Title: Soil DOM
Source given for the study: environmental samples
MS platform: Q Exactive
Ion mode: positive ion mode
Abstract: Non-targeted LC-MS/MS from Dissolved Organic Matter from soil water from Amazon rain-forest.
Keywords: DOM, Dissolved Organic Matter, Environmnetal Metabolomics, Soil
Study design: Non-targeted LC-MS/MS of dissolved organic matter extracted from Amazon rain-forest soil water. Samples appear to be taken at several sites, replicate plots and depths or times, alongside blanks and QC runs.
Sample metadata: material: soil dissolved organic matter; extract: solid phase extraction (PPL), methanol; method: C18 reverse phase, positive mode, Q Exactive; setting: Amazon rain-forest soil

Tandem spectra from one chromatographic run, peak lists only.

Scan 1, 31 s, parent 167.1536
[
	84.959|100
	102.948|1
	102.970|25
	120.980|15
	125.964|1
	125.986|3
	138.991|2
	139.122|2
	143.996|7
	167.154|78
]

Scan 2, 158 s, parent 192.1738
[
	105.002|1
	105.070|2
	118.098|1
	119.048|2
	123.964|1
	128.019|12
	133.064|12
	146.029|2
	170.836|1
	192.174|100
]

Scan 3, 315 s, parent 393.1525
[
	135.079|11
	147.080|12
	177.089|11
	201.127|10
	227.106|14
	297.110|10
	301.142|13
	315.121|24
	315.156|11
	329.137|13
	347.148|11
	349.125|11
	375.143|30
	393.155|100
]

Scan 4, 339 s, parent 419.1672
[
	97.064|7
	119.085|8
	161.096|6
	199.075|6
	205.086|6
	211.111|6
	217.123|7
	243.101|6
	355.153|9
	359.151|6
	383.186|9
	401.116|7
	401.200|10
	419.172|100
]

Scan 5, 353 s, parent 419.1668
[
	91.912|7
	111.080|7
	123.080|7
	133.064|6
	147.080|7
	147.117|6
	151.075|7
	173.096|8
	223.111|7
	253.085|7
	299.129|7
	373.163|9
	401.116|11
	419.172|100
]

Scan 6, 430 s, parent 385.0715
[
	282.272|1
	287.117|1
	288.125|5
	289.132|74
	303.147|12
	303.844|1
	385.072|100
]

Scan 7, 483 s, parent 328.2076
[
	81.018|100
	94.026|44
	108.041|11
	113.008|18
	136.073|8
	150.088|19
	164.104|19
	178.120|20
	192.135|12
	220.167|12
	236.161|27
	238.176|8
	250.176|8
	280.187|54
]

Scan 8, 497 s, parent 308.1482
[
	116.052|41
	137.041|1
	172.115|32
	204.087|2
	308.148|100
]

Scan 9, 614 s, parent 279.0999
[
	81.070|7
	95.049|8
	95.085|16
	121.101|5
	135.116|4
	149.023|17
	167.085|63
	179.084|5
	195.080|57
	219.056|8
	223.074|100
	233.059|22
	251.069|77
	261.220|6
]

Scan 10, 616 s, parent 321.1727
[
	116.052|39
	117.056|29
	130.158|22
	172.115|64
	173.118|100
	184.889|7
	189.774|5
	240.176|5
	247.100|10
	258.745|6
	303.160|23
	321.170|21
]

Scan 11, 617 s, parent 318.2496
[
	81.968|2
	147.175|3
	172.201|3
	201.160|3
	210.238|3
	277.224|100
]

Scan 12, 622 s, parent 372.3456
[
	81.070|26
	83.085|42
	88.075|100
	90.976|16
	95.085|29
	97.101|45
	106.086|35
	109.101|22
	111.116|27
	135.116|10
	301.286|18
	311.292|45
	319.298|41
	372.349|65
]

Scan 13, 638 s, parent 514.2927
[
	79.054|2
	105.069|100
	159.080|2
	162.066|7
	213.091|2
	218.247|2
	225.091|6
	239.106|16
	240.113|10
	303.136|20
	318.160|60
	391.204|9
	406.227|9
	514.286|2
]

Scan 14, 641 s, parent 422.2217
[
	105.069|49
	107.085|4
	162.067|6
	213.090|9
	225.090|49
	239.106|6
	240.113|34
	303.135|87
	308.144|14
	310.106|100
	318.159|78
	332.956|4
	342.180|4
	381.192|60
]

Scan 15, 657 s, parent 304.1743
[
	80.049|100
	83.085|3
	88.881|4
	113.060|4
	143.039|6
	172.115|14
	204.930|15
	206.101|4
	221.957|79
	222.992|4
	282.914|4
]

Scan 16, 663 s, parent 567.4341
[
	161.095|34
	203.106|25
	214.179|2
	217.158|3
	232.190|3
	233.152|1
	235.132|4
	249.184|40
	291.194|100
	307.189|8
	308.195|2
]

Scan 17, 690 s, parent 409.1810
[
	116.052|77
	141.043|5
	151.148|5
	155.105|6
	172.114|100
	188.204|5
	204.087|29
]

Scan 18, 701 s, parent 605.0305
[
	91.054|5
	134.018|4
	135.026|51
	166.998|6
	167.993|26
	191.994|1
	197.949|4
	270.038|2
	302.011|100
	333.983|4
]

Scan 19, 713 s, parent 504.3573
[
	173.012|6
	235.052|8
	249.066|6
	291.113|25
	305.129|29
	347.177|40
	361.191|100
	403.235|11
	417.253|51
	473.314|34
	477.378|6
]

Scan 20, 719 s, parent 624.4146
[
	79.969|6
	91.911|6
	282.279|9
	310.308|9
	323.305|10
	327.077|85
	453.216|51
	579.357|100
	579.539|9
]

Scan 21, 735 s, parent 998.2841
[
	91.057|95
	167.055|30
	223.063|18
	225.042|26
	239.094|11
	268.976|17
	281.050|13
	285.008|77
	299.060|80
	355.069|100
	359.027|84
	371.099|23
	373.078|18
	429.089|29
]

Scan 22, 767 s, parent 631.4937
[
	250.062|2
	282.160|2
	306.123|9
	362.186|21
	418.249|40
	474.311|100
	530.373|52
	586.436|49
]

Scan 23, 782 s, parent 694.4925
[
	119.924|1
	212.982|1
	327.008|1
	327.075|14
	383.139|29
	439.201|55
	495.263|100
	551.326|43
	607.387|41
	663.451|31
]

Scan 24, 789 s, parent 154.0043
[
	89.002|43
	90.000|59
	98.007|25
	99.006|38
	101.011|100
	110.016|18
	112.966|18
	112.978|13
	113.016|20
	117.959|21
	119.956|22
	130.977|14
	130.988|20
	137.967|15
]
